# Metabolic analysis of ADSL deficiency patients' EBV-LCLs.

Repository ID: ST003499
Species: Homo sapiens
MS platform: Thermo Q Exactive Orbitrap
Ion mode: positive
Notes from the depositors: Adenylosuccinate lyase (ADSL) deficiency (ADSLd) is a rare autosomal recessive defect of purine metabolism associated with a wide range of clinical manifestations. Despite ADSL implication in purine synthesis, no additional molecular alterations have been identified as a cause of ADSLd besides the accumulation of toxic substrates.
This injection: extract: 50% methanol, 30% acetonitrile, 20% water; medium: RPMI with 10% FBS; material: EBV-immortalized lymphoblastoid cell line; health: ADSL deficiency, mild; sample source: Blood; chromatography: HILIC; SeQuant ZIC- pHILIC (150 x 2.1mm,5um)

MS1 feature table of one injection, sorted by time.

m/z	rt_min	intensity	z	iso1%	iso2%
139.050	0.13	1.3e5	-	-	-
139.050	0.24	1.3e5	-	-	-
98.984	0.28	2.9e5	-	-	-
143.107	0.49	7.4e4	-	-	-
139.050	0.51	1.3e5	-	-	-
98.984	0.53	3.3e5	-	-	-
103.955	0.55	1.3e5	-	-	-
173.080	0.55	7.1e4	-	-	-
141.114	0.75	9.0e5	-	-	-
98.984	0.77	2.7e5	-	-	-
235.913	0.79	1.8e5	-	-	-
233.915	0.83	2.0e5	-	-	-
139.050	0.85	1.3e5	-	-	-
348.990	0.85	7.1e4	-	-	-
257.136	0.93	8.7e4	-	-	-
141.113	0.96	8.7e5	-	-	-
139.050	1.00	1.2e5	-	-	-
147.984	1.02	9.0e4	-	-	-
101.067	1.04	7.3e4	-	-	-
250.051	1.17	3.4e5	-	-	-
315.158	1.17	9.7e4	-	-	-
342.202	1.19	8.6e4	-	-	-
577.519	1.21	3.4e5	-	-	-
212.085	1.21	1.4e5	-	-	-
840.573	1.23	8.7e5	-	-	-
812.544	1.23	4.7e5	1	44	-
842.589	1.23	3.7e5	1	39	-
878.574	1.23	2.9e5	-	-	-
603.534	1.23	2.5e5	-	-	-
876.558	1.23	1.7e5	-	-	-
887.563	1.23	1.7e5	-	-	-
889.578	1.23	1.3e5	-	-	-
814.559	1.25	8.2e5	1	48	-
816.574	1.25	5.9e5	1	57	-
532.352	1.25	4.4e5	-	-	-
627.534	1.25	3.9e5	-	-	-
539.523	1.25	3.6e5	-	-	-
496.421	1.25	3.5e5	-	-	-
854.573	1.25	2.9e5	1	66	-
548.346	1.25	2.2e5	-	-	-
